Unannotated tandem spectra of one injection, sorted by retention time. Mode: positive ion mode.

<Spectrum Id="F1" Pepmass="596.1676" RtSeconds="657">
<mzs>239.098 240.094 268.983 285.010 286.007 299.061 300.062 355.070 400.983 418.991</mzs>
<intensities>67 24 24 100 38 41 24 62 27 60</intensities>
</Spectrum>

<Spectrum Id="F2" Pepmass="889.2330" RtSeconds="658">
<mzs>239.094 283.096 285.011 299.063 355.069 356.071 359.033 400.987 429.092 431.079</mzs>
<intensities>91 23 24 46 100 34 73 31 53 25</intensities>
</Spectrum>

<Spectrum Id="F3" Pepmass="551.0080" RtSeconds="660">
<mzs>177.069 215.175 267.994 271.061 318.976 330.954 377.121 438.372 513.454 515.938</mzs>
<intensities>62 100 57 78 84 66 59 91 62 66</intensities>
</Spectrum>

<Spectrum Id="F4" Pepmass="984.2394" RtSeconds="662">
<mzs>240.099 299.064 355.071 359.032 415.040 416.042 429.086 489.052 563.076 929.234</mzs>
<intensities>25 41 100 34 29 43 58 33 52 36</intensities>
</Spectrum>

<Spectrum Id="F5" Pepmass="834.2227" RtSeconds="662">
<mzs>223.068 299.060 300.063 355.067 356.072 357.058 359.032 371.102 429.089 807.984</mzs>
<intensities>39 97 20 100 35 31 85 41 31 24</intensities>
</Spectrum>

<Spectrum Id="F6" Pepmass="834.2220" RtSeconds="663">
<mzs>223.060 285.006 297.084 299.064 355.071 356.070 359.031 360.024 371.109 447.107</mzs>
<intensities>17 22 12 30 100 31 27 12 36 16</intensities>
</Spectrum>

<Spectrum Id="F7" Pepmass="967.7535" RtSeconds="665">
<mzs>221.084 465.056 474.385 627.605 909.783 909.899 910.784 911.795 911.841 952.491</mzs>
<intensities>18 15 19 16 100 25 75 15 19 17</intensities>
</Spectrum>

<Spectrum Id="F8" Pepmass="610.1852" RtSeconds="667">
<mzs>221.081 239.096 266.997 285.004 286.008 299.065 355.069 356.073 357.069 400.982</mzs>
<intensities>21 99 26 33 32 31 100 34 23 27</intensities>
</Spectrum>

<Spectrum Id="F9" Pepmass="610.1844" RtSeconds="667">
<mzs>221.083 239.096 267.001 285.011 299.062 355.070 356.070 357.068 400.983 418.995</mzs>
<intensities>17 53 21 43 49 100 37 27 21 21</intensities>
</Spectrum>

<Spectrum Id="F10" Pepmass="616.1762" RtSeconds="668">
<mzs>239.094 241.093 285.009 287.009 300.064 301.060 356.072 357.068 358.069 359.066</mzs>
<intensities>28 27 25 43 33 42 35 100 72 37</intensities>
</Spectrum>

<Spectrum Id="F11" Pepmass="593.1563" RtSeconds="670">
<mzs>239.094 267.998 268.992 285.009 286.009 299.060 355.067 356.075 373.084 419.009</mzs>
<intensities>50 41 27 100 25 53 100 27 33 25</intensities>
</Spectrum>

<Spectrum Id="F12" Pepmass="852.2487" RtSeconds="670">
<mzs>267.010 299.066 341.017 355.068 356.066 360.038 373.074 431.103 807.997 809.012</mzs>
<intensities>12 31 21 46 10 15 13 11 100 34</intensities>
</Spectrum>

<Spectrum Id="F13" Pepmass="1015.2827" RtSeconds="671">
<mzs>237.074 300.060 355.071 356.071 359.023 371.101 429.085 430.088 505.104 825.619</mzs>
<intensities>26 23 100 32 30 19 29 19 20 19</intensities>
</Spectrum>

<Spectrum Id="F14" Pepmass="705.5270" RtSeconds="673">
<mzs>229.019 238.081 322.164 357.057 421.018 449.201 449.285 495.432 506.354 705.528</mzs>
<intensities>8 9 16 7 10 11 12 9 14 100</intensities>
</Spectrum>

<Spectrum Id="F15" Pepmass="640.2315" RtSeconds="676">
<mzs>223.065 237.080 238.082 239.079 255.089 311.093 313.098 343.145 455.211 638.384</mzs>
<intensities>12 100 18 12 5 6 4 5 5 5</intensities>
</Spectrum>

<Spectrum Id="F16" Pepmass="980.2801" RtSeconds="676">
<mzs>225.045 239.094 281.049 299.062 341.019 355.073 356.069 359.026 429.085 503.106</mzs>
<intensities>36 57 51 100 39 73 55 46 98 30</intensities>
</Spectrum>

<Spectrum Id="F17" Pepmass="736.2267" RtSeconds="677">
<mzs>223.064 225.051 237.080 238.081 239.078 240.079 241.074 255.083 313.099 313.989</mzs>
<intensities>8 4 100 48 80 30 13 4 8 4</intensities>
</Spectrum>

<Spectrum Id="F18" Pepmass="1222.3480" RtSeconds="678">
<mzs>297.089 299.062 355.068 356.067 371.104 372.102 373.079 429.086 430.091 445.120</mzs>
<intensities>24 39 100 22 76 22 25 58 21 23</intensities>
</Spectrum>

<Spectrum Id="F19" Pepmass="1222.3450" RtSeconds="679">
<mzs>239.099 299.072 355.068 356.069 371.097 372.100 373.101 429.093 445.124 446.121</mzs>
<intensities>35 37 86 30 100 45 31 78 42 31</intensities>
</Spectrum>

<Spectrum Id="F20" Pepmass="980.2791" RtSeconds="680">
<mzs>221.086 239.094 299.062 341.021 355.069 359.030 415.035 429.094 431.092 503.105</mzs>
<intensities>21 37 100 29 83 56 28 69 21 26</intensities>
</Spectrum>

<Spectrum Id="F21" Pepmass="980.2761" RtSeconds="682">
<mzs>225.041 239.097 299.062 300.060 341.018 355.071 356.069 359.028 429.088 430.093</mzs>
<intensities>22 42 69 22 27 100 39 46 64 34</intensities>
</Spectrum>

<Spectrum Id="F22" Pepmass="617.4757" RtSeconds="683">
<mzs>301.060 357.066 403.980 404.983 418.028 461.018 559.519 560.523 561.520 562.534</mzs>
<intensities>5 3 3 3 4 3 100 40 14 4</intensities>
</Spectrum>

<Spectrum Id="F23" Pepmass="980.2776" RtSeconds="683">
<mzs>239.097 299.063 355.071 356.070 359.026 415.034 416.039 429.088 430.095 503.107</mzs>
<intensities>70 96 100 25 50 50 26 76 31 26</intensities>
</Spectrum>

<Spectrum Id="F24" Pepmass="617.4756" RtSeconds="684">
<mzs>240.093 288.000 559.518 559.602 560.515 561.528 562.528 573.365 615.127 615.485</mzs>
<intensities>3 4 100 3 21 7 4 4 2 3</intensities>
</Spectrum>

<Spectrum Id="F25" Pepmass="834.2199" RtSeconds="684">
<mzs>223.064 225.044 285.012 299.062 355.070 356.070 357.065 359.030 371.103 779.204</mzs>
<intensities>23 14 13 41 100 20 17 16 16 14</intensities>
</Spectrum>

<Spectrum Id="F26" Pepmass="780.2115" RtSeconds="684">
<mzs>299.064 300.062 301.059 355.071 356.072 357.067 360.031 361.027 362.028 780.208</mzs>
<intensities>33 24 26 54 52 100 27 26 26 42</intensities>
</Spectrum>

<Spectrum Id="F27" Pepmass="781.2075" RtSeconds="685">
<mzs>300.070 301.062 356.072 357.069 359.061 360.047 361.024 431.094 779.206 781.213</mzs>
<intensities>37 43 74 75 22 19 32 19 100 82</intensities>
</Spectrum>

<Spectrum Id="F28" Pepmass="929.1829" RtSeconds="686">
<mzs>355.068 356.074 357.070 371.105 869.226 870.221 871.224 872.220 873.214 874.216</mzs>
<intensities>6 7 3 4 95 84 100 42 15 10</intensities>
</Spectrum>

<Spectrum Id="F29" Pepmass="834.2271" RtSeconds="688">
<mzs>221.087 223.068 225.047 239.093 281.052 285.007 299.065 355.068 356.073 357.075</mzs>
<intensities>19 11 17 22 18 23 28 100 13 18</intensities>
</Spectrum>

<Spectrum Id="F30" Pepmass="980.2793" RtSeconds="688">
<mzs>225.044 239.096 299.062 355.070 356.071 359.027 415.037 429.089 430.087 503.110</mzs>
<intensities>23 40 92 100 24 48 42 62 27 25</intensities>
</Spectrum>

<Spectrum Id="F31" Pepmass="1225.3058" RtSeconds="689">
<mzs>355.070 357.050 359.034 371.100 373.097 415.040 416.049 429.091 489.056 506.087</mzs>
<intensities>100 71 73 95 47 78 47 54 64 44</intensities>
</Spectrum>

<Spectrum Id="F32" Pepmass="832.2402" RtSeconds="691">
<mzs>239.095 281.050 299.061 300.062 355.069 356.070 357.066 359.028 415.040 429.088</mzs>
<intensities>42 17 53 13 100 26 20 26 24 15</intensities>
</Spectrum>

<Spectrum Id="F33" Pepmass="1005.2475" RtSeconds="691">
<mzs>355.071 356.070 357.068 358.068 361.025 373.098 431.086 432.086 1003.242 1005.243</mzs>
<intensities>76 74 100 46 40 39 33 34 95 81</intensities>
</Spectrum>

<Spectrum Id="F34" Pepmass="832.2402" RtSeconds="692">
<mzs>225.043 239.095 281.050 299.062 355.071 356.069 357.068 359.030 415.035 429.091</mzs>
<intensities>19 34 16 61 100 29 14 21 20 14</intensities>
</Spectrum>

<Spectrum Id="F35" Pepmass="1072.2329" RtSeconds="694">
<mzs>355.070 507.097 541.116 542.122 615.141 1003.253 1004.247 1005.238 1006.237 1008.246</mzs>
<intensities>20 31 50 30 19 55 57 100 24 23</intensities>
</Spectrum>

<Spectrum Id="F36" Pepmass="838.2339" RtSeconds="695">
<mzs>239.094 299.063 301.065 355.071 356.070 357.071 358.067 359.065 361.027 417.036</mzs>
<intensities>82 85 35 85 56 100 39 30 64 34</intensities>
</Spectrum>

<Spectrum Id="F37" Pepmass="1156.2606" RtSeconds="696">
<mzs>285.042 299.063 357.070 431.095 448.105 909.033 1153.266 1154.243 1154.351 1156.269</mzs>
<intensities>28 30 53 31 35 26 100 91 27 73</intensities>
</Spectrum>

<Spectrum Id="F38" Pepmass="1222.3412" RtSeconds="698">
<mzs>299.059 355.072 356.071 359.029 371.103 372.103 373.092 429.087 430.090 445.125</mzs>
<intensities>41 100 40 25 69 24 25 61 25 33</intensities>
</Spectrum>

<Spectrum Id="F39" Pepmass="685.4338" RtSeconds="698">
<mzs>227.037 286.013 389.256 429.095 458.322 487.027 503.318 680.459 682.530 685.425</mzs>
<intensities>22 22 27 18 20 16 15 18 15 100</intensities>
</Spectrum>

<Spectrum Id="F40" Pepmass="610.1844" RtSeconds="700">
<mzs>221.082 239.096 266.997 281.053 285.011 299.062 344.977 355.068 356.072 418.992</mzs>
<intensities>18 18 16 12 63 45 13 100 43 32</intensities>
</Spectrum>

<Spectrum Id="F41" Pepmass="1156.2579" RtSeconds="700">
<mzs>223.066 225.040 301.059 355.069 356.068 357.075 429.090 1153.266 1154.257 1156.251</mzs>
<intensities>10 8 9 23 21 18 12 68 100 82</intensities>
</Spectrum>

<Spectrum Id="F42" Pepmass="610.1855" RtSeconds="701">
<mzs>221.085 239.099 266.996 281.052 285.010 299.062 355.072 356.070 357.070 400.981</mzs>
<intensities>36 42 30 24 51 39 100 43 24 22</intensities>
</Spectrum>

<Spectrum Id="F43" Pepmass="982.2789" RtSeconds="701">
<mzs>239.094 299.063 355.071 356.072 359.029 360.027 415.042 429.086 430.091 503.112</mzs>
<intensities>52 78 100 27 77 29 38 66 39 27</intensities>
</Spectrum>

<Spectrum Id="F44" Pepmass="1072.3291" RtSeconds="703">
<mzs>297.087 299.066 355.071 357.070 359.031 371.108 372.095 429.091 430.095 431.093</mzs>
<intensities>21 32 100 26 28 33 31 70 36 22</intensities>
</Spectrum>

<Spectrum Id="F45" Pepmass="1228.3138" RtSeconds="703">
<mzs>355.072 356.069 357.067 371.101 372.106 373.097 429.087 447.117 1225.302 1226.301</mzs>
<intensities>100 88 70 66 55 75 62 57 58 61</intensities>
</Spectrum>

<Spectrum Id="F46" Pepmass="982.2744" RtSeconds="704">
<mzs>221.087 225.041 239.096 281.054 299.061 300.061 355.073 359.031 415.036 429.091</mzs>
<intensities>25 39 60 28 100 29 61 40 30 50</intensities>
</Spectrum>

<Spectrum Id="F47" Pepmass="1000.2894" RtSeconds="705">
<mzs>223.064 281.051 299.063 355.070 356.069 371.094 374.091 429.089 432.086 445.122</mzs>
<intensities>54 29 54 100 68 28 26 42 26 29</intensities>
</Spectrum>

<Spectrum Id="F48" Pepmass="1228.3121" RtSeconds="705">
<mzs>356.071 357.072 358.072 371.107 372.105 373.093 429.087 431.088 1226.304 1228.298</mzs>
<intensities>64 94 57 100 76 79 60 84 79 67</intensities>
</Spectrum>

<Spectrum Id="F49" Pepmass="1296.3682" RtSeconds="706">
<mzs>222.088 281.050 299.063 355.072 356.070 357.064 371.108 372.101 429.092 445.119</mzs>
<intensities>21 24 46 86 21 22 100 34 52 41</intensities>
</Spectrum>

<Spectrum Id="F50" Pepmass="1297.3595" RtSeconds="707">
<mzs>299.058 355.069 356.069 371.103 372.110 429.091 430.094 431.082 445.122 503.102</mzs>
<intensities>46 95 72 100 38 61 36 38 44 28</intensities>
</Spectrum>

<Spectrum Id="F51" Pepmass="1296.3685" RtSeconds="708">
<mzs>281.056 355.067 356.069 357.062 371.103 372.096 429.093 430.096 431.083 445.127</mzs>
<intensities>27 96 42 27 100 42 91 36 41 38</intensities>
</Spectrum>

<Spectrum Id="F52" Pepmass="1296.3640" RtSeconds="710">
<mzs>299.064 355.069 356.072 357.073 371.102 429.092 430.086 445.119 446.120 503.108</mzs>
<intensities>52 96 39 47 100 63 30 55 32 32</intensities>
</Spectrum>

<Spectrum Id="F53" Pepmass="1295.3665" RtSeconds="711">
<mzs>299.063 355.070 356.070 371.099 372.096 373.092 429.092 430.095 445.115 446.126</mzs>
<intensities>40 100 45 92 27 35 47 35 40 21</intensities>
</Spectrum>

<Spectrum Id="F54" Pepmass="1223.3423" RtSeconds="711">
<mzs>299.068 355.070 356.073 357.068 371.100 372.106 373.096 429.090 430.090 445.123</mzs>
<intensities>18 100 26 36 60 32 26 41 22 41</intensities>
</Spectrum>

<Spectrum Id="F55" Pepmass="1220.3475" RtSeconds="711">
<mzs>299.060 355.069 356.073 357.066 359.033 371.102 372.100 429.093 430.091 445.122</mzs>
<intensities>50 95 66 34 36 100 22 64 23 39</intensities>
</Spectrum>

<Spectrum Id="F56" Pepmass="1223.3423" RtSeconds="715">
<mzs>299.062 355.071 356.067 357.070 371.101 372.101 429.088 431.091 445.125 446.128</mzs>
<intensities>43 100 24 36 37 56 54 27 30 25</intensities>
</Spectrum>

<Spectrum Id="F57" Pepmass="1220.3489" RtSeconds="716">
<mzs>281.055 301.063 355.070 356.074 371.098 372.098 429.093 430.087 445.121 503.109</mzs>
<intensities>22 22 100 40 75 25 55 23 58 22</intensities>
</Spectrum>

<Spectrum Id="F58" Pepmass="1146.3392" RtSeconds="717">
<mzs>299.061 355.069 356.070 357.069 359.029 371.101 375.084 430.092 445.124 446.118</mzs>
<intensities>47 92 49 68 59 100 34 51 55 37</intensities>
</Spectrum>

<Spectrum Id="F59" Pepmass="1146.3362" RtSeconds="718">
<mzs>225.040 299.069 355.071 356.075 357.068 371.100 372.106 429.089 430.081 445.128</mzs>
<intensities>34 30 76 30 28 100 32 66 21 31</intensities>
</Spectrum>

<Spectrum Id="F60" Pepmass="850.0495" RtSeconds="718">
<mzs>182.192 201.092 264.859 266.978 298.284 341.016 431.084 788.008 808.000 808.997</mzs>
<intensities>15 15 13 16 14 13 14 14 100 28</intensities>
</Spectrum>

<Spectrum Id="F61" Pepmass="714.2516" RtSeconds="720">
<mzs>223.063 225.049 231.068 237.079 238.083 239.082 311.096 373.081 435.102 456.092</mzs>
<intensities>13 11 6 100 20 13 12 5 6 5</intensities>
</Spectrum>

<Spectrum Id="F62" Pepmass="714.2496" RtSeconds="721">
<mzs>223.062 225.060 232.905 237.080 238.081 239.079 240.080 311.098 312.104 356.068</mzs>
<intensities>3 4 3 100 21 10 3 11 7 3</intensities>
</Spectrum>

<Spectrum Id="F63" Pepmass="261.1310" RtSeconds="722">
<mzs>184.101 185.106 190.125 192.115 202.131 217.103 217.129 261.131</mzs>
<intensities>8 5 9 5 6 4 6 100</intensities>
</Spectrum>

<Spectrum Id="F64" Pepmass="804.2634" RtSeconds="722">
<mzs>223.064 237.079 238.081 239.079 299.062 311.097 312.096 355.070</mzs>
<intensities>4 100 18 12 2 7 2 2</intensities>
</Spectrum>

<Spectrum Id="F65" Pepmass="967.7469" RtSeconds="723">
<mzs>443.769 460.966 501.105 797.007 841.453 909.788 910.789 910.850 911.777 911.833</mzs>
<intensities>11 13 10 11 12 100 80 19 25 18</intensities>
</Spectrum>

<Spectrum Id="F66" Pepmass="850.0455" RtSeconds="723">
<mzs>200.868 217.073 217.103 241.082 366.846 375.239 626.019 675.968 808.002 809.005</mzs>
<intensities>11 10 10 10 11 11 11 17 100 31</intensities>
</Spectrum>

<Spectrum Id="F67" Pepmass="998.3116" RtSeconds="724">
<mzs>299.063 355.074 357.071 359.033 415.049 429.091 431.080 445.115 883.770 910.778</mzs>
<intensities>39 100 27 26 27 61 24 25 27 27</intensities>
</Spectrum>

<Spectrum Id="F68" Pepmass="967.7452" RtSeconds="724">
<mzs>192.001 511.120 515.809 573.037 779.510 835.040 880.059 909.791 910.795 911.797</mzs>
<intensities>16 18 14 14 17 15 15 100 68 18</intensities>
</Spectrum>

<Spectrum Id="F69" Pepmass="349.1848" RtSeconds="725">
<mzs>185.890 221.940 229.148 252.109 295.198 347.169 349.184</mzs>
<intensities>5 5 14 10 9 7 100</intensities>
</Spectrum>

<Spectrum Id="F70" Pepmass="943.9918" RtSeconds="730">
<mzs>226.958 271.083 306.905 468.814 498.807 555.007 563.498 587.664 877.375 943.992</mzs>
<intensities>12 11 11 13 12 13 13 13 11 100</intensities>
</Spectrum>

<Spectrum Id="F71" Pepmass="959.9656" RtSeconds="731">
<mzs>240.906 353.313 562.906 568.654 595.063 678.085 752.951 921.264 922.033 957.992</mzs>
<intensities>14 13 16 14 13 14 15 14 13 100</intensities>
</Spectrum>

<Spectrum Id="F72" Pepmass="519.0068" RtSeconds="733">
<mzs>377.977 386.973 395.483 404.487 404.979 433.477 433.933 442.474 451.490 480.483</mzs>
<intensities>38 57 100 90 41 40 51 39 87 92</intensities>
</Spectrum>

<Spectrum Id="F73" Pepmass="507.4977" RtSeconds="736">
<mzs>343.723 386.476 395.479 395.998 404.490 414.473 434.232 442.479 499.009 505.745</mzs>
<intensities>32 63 100 50 41 46 35 79 34 35</intensities>
</Spectrum>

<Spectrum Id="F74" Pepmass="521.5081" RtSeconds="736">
<mzs>368.968 386.478 395.485 424.504 425.000 433.478 442.483 489.478 498.486 507.496</mzs>
<intensities>33 92 100 35 31 63 82 37 32 38</intensities>
</Spectrum>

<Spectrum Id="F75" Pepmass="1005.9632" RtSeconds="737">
<mzs>305.333 473.289 625.161 732.599 898.355 922.001 943.990 944.963 964.056 1005.965</mzs>
<intensities>17 11 13 10 13 18 37 16 12 100</intensities>
</Spectrum>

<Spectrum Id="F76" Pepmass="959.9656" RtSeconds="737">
<mzs>268.952 714.558 734.191 772.780 778.627 790.007 815.584 854.609 922.012 957.990</mzs>
<intensities>14 12 12 16 13 16 14 17 45 100</intensities>
</Spectrum>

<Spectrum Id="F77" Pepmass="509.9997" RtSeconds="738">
<mzs>321.970 330.969 386.474 395.486 395.988 404.488 415.473 424.475 442.491 451.492</mzs>
<intensities>32 26 48 100 46 63 24 50 75 68</intensities>
</Spectrum>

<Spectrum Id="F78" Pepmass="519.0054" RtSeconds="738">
<mzs>330.972 395.484 395.976 414.472 424.475 433.482 442.488 451.491 480.492 498.490</mzs>
<intensities>22 100 20 24 81 33 59 50 30 30</intensities>
</Spectrum>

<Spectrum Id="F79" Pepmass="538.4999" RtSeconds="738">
<mzs>227.978 252.986 356.905 369.974 395.482 424.473 433.475 442.490 498.494 508.479</mzs>
<intensities>59 56 66 55 88 87 100 57 65 78</intensities>
</Spectrum>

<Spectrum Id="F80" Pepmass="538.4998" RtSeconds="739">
<mzs>214.918 268.001 386.475 394.170 420.205 426.944 442.478 456.713 480.476 480.724</mzs>
<intensities>57 52 87 53 54 55 100 52 89 58</intensities>
</Spectrum>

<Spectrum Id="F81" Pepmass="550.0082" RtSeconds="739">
<mzs>302.818 397.964 424.470 430.791 434.967 460.498 462.987 505.892 518.018 519.493</mzs>
<intensities>68 100 77 60 60 74 65 97 86 71</intensities>
</Spectrum>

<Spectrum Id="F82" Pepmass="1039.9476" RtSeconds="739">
<mzs>773.650 789.975 833.508 898.007 922.002 977.951 995.957 1021.929 1022.941 1039.947</mzs>
<intensities>21 19 19 24 33 34 50 64 26 100</intensities>
</Spectrum>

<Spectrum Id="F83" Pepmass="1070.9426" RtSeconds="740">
<mzs>922.001 989.816 1011.907 1012.923 1013.906 1029.916 1030.917 1031.900 1047.941 1049.940</mzs>
<intensities>36 25 100 28 40 77 28 24 76 26</intensities>
</Spectrum>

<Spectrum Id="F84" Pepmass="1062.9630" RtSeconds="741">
<mzs>790.003 922.997 977.962 995.953 1005.970 1021.954 1022.927 1039.947 1040.945 1057.939</mzs>
<intensities>25 19 38 18 26 62 33 100 42 22</intensities>
</Spectrum>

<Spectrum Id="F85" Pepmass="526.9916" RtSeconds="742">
<mzs>368.456 382.250 424.485 432.480 442.475 449.820 480.486 488.840 498.496 507.501</mzs>
<intensities>63 52 64 50 85 47 46 47 100 100</intensities>
</Spectrum>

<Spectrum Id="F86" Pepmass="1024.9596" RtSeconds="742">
<mzs>922.021 983.936 985.914 1001.952 1002.953 1003.948 1005.961 1011.919 1011.971 1024.958</mzs>
<intensities>21 21 24 100 26 25 36 28 16 24</intensities>
</Spectrum>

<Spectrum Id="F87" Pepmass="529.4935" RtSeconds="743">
<mzs>329.893 356.237 368.972 395.486 424.469 442.480 451.493 462.996 480.495 488.483</mzs>
<intensities>45 53 75 67 69 100 100 52 55 47</intensities>
</Spectrum>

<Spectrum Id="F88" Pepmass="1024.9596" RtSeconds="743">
<mzs>831.119 847.643 916.937 922.008 983.942 985.936 1001.937 1003.932 1005.951 1011.940</mzs>
<intensities>11 13 11 48 39 24 100 39 21 29</intensities>
</Spectrum>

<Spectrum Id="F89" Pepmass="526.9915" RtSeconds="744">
<mzs>331.992 348.283 367.144 370.348 372.747 424.473 424.758 433.987 435.818 448.764</mzs>
<intensities>100 74 77 71 81 71 67 76 71 79</intensities>
</Spectrum>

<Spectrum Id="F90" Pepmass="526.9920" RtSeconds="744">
<mzs>368.968 380.972 386.975 395.481 424.474 428.783 448.272 451.488 464.739 507.500</mzs>
<intensities>46 47 60 57 90 45 54 100 47 57</intensities>
</Spectrum>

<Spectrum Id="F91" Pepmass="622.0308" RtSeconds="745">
<mzs>229.016 396.993 404.748 413.982 417.252 420.893 477.991 500.442 540.001 622.030</mzs>
<intensities>7 7 7 9 7 6 16 7 18 100</intensities>
</Spectrum>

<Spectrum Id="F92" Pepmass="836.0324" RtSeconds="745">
<mzs>202.902 431.066 434.844 526.692 624.768 635.376 704.139 807.997 808.999 836.033</mzs>
<intensities>7 8 8 7 7 7 8 100 15 51</intensities>
</Spectrum>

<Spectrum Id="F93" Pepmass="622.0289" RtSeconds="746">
<mzs>214.911 331.206 401.818 436.051 463.285 476.017 540.005 558.027 620.137 622.034</mzs>
<intensities>10 10 12 12 10 12 17 12 10 100</intensities>
</Spectrum>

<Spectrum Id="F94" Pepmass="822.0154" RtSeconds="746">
<mzs>491.681 570.713 607.192 642.596 652.077 690.856 696.770 711.347 730.663 822.013</mzs>
<intensities>6 6 9 7 10 8 7 8 7 100</intensities>
</Spectrum>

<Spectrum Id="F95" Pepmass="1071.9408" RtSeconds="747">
<mzs>922.003 922.083 1011.910 1013.917 1029.923 1030.922 1031.910 1047.926 1048.915 1049.913</mzs>
<intensities>72 43 77 49 90 32 50 100 52 43</intensities>
</Spectrum>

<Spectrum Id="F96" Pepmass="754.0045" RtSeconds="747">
<mzs>414.919 549.712 556.397 565.334 599.942 638.368 711.957 712.943 712.975 713.958</mzs>
<intensities>5 6 5 6 5 5 100 9 10 24</intensities>
</Spectrum>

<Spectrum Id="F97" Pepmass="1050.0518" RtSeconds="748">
<mzs>789.991 922.011 1011.905 1011.957 1013.919 1029.906 1030.921 1031.909 1047.925 1048.047</mzs>
<intensities>20 66 58 30 27 64 36 34 100 21</intensities>
</Spectrum>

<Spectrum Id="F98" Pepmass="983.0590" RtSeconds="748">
<mzs>250.921 402.344 509.799 751.794 790.018 837.981 922.004 923.023 943.978 948.030</mzs>
<intensities>10 10 10 10 11 10 100 25 13 13</intensities>
</Spectrum>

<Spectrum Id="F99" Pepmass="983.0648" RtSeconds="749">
<mzs>367.853 467.844 480.987 711.898 922.016 922.082 923.014 924.003 943.993 951.455</mzs>
<intensities>13 11 10 12 100 14 34 12 11 14</intensities>
</Spectrum>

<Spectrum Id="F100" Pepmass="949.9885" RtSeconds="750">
<mzs>464.367 689.474 760.784 812.607 832.773 922.010 923.017 940.975 941.498 946.000</mzs>
<intensities>21 22 24 18 18 100 38 26 36 56</intensities>
</Spectrum>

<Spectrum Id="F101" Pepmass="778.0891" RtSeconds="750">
<mzs>250.880 403.450 466.848 487.154 512.179 521.061 622.028 634.606 693.989 698.024</mzs>
<intensities>10 9 11 12 9 9 10 10 100 14</intensities>
</Spectrum>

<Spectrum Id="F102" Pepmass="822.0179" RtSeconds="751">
<mzs>425.935 490.233 502.832 527.950 541.784 620.546 653.996 655.708 674.903 822.022</mzs>
<intensities>14 28 14 15 18 20 13 21 19 100</intensities>
</Spectrum>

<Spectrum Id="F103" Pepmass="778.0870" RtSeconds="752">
<mzs>295.229 440.917 461.833 469.756 517.960 522.410 673.982 693.992 694.995 705.726</mzs>
<intensities>10 10 12 11 10 12 13 100 14 11</intensities>
</Spectrum>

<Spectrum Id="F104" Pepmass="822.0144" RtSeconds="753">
<mzs>275.090 352.953 439.674 472.864 532.848 543.973 556.450 651.936 712.819 822.018</mzs>
<intensities>10 12 9 9 9 9 9 10 9 100</intensities>
</Spectrum>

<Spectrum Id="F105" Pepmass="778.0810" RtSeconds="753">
<mzs>511.320 523.826 540.407 546.981 653.848 671.051 693.991 694.998 728.956 733.930</mzs>
<intensities>8 9 11 8 15 8 100 18 9 13</intensities>
</Spectrum>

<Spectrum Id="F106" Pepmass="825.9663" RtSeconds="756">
<mzs>274.864 345.845 508.921 513.782 573.341 582.925 639.942 694.947 822.042 825.965</mzs>
<intensities>2 2 2 2 2 2 2 3 4 100</intensities>
</Spectrum>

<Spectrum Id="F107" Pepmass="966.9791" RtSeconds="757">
<mzs>456.873 651.699 732.060 756.717 866.104 869.324 922.008 923.004 948.993 959.550</mzs>
<intensities>12 16 11 14 12 12 100 45 13 12</intensities>
</Spectrum>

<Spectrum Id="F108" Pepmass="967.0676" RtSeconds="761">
<mzs>357.993 406.319 523.873 626.854 657.814 712.785 748.714 769.448 922.013 923.023</mzs>
<intensities>10 9 9 9 9 10 11 9 100 35</intensities>
</Spectrum>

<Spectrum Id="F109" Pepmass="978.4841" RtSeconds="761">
<mzs>400.860 440.980 517.982 627.013 637.250 664.702 694.729 826.719 836.400 922.021</mzs>
<intensities>8 13 12 11 12 10 11 8 10 100</intensities>
</Spectrum>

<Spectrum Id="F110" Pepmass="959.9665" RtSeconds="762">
<mzs>362.436 428.395 451.849 554.803 678.853 692.797 718.759 722.953 922.024 957.990</mzs>
<intensities>8 10 8 8 9 9 8 8 28 100</intensities>
</Spectrum>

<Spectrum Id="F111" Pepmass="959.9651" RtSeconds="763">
<mzs>407.122 441.913 442.476 498.495 534.912 629.919 716.716 730.250 922.011 957.996</mzs>
<intensities>8 8 8 10 7 8 9 12 15 100</intensities>
</Spectrum>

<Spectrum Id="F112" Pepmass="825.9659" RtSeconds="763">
<mzs>233.128 315.122 449.179 505.887 545.945 563.894 822.004 823.008 823.985 825.967</mzs>
<intensities>3 3 2 3 2 3 5 3 2 100</intensities>
</Spectrum>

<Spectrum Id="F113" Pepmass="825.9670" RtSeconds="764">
<mzs>356.947 390.890 407.988 598.232 609.308 662.868 693.947 822.014 822.998 825.964</mzs>
<intensities>3 3 3 3 3 3 5 6 4 100</intensities>
</Spectrum>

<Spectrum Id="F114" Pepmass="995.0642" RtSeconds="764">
<mzs>429.117 466.957 503.475 758.857 793.667 806.727 807.639 922.009 923.017 958.683</mzs>
<intensities>8 11 8 8 8 8 7 100 38 11</intensities>
</Spectrum>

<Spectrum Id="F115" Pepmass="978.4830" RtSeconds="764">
<mzs>365.139 448.069 459.009 535.094 613.917 715.054 758.668 832.927 922.007 922.274</mzs>
<intensities>9 14 9 10 9 9 9 10 100 11</intensities>
</Spectrum>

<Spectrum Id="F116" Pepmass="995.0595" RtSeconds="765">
<mzs>247.001 404.275 518.497 560.065 614.786 762.799 861.918 922.014 923.006 955.982</mzs>
<intensities>9 12 8 7 7 7 7 100 20 9</intensities>
</Spectrum>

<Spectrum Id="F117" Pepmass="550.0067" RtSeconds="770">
<mzs>254.922 288.012 296.939 368.018 384.459 387.347 406.679 408.342 423.454 440.485</mzs>
<intensities>68 61 71 100 69 68 65 83 68 60</intensities>
</Spectrum>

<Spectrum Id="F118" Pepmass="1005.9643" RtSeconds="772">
<mzs>396.430 456.946 618.710 744.546 823.769 837.590 922.007 943.987 944.981 1005.956</mzs>
<intensities>8 11 9 9 12 10 37 99 9 100</intensities>
</Spectrum>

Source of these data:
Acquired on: maXis
Run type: blank
Method: C18 reversed phase, ESI, maXis Q-TOF
Data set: NSF T septentrionalis Fungus Gardens Extracts 01
